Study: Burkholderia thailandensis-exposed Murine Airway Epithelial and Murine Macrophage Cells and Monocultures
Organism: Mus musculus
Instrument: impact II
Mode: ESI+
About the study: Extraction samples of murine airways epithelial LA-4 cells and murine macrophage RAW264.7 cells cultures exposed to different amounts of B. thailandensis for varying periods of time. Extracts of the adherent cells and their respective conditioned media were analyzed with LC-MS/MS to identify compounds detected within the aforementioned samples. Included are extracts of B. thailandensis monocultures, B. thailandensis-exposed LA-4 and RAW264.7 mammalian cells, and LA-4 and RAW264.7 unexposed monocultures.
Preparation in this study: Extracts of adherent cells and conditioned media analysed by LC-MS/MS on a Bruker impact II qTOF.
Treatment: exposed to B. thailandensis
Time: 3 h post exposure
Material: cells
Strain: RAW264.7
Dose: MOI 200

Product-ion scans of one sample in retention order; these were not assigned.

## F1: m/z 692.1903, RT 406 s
abundant, 30-100%: 198.053 357.088
less abundant, 5-30%: 182.025
low abundance, 0-5%: 313.098

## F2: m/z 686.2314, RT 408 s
abundant, 30-100%: 160.043 176.071 335.106
less abundant, 5-30%: 161.046 177.074 336.109 357.088
low abundance, 0-5%: 189.070 352.133

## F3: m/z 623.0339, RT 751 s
abundant, 30-100%: 184.074 393.970 540.006 623.031
less abundant, 5-30%: 455.989

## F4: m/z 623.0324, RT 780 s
abundant, 30-100%: 184.074 393.971 540.007 623.032
less abundant, 5-30%: 455.989

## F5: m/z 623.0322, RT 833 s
abundant, 30-100%: 184.074 393.971 540.006 623.031
less abundant, 5-30%: 289.944

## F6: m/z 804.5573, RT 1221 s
abundant, 30-100%: 184.074
less abundant, 5-30%: 804.551
low abundance, 0-5%: 86.097

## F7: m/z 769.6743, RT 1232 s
abundant, 30-100%: 184.074
less abundant, 5-30%: 179.002 194.998 769.673
low abundance, 0-5%: 86.097
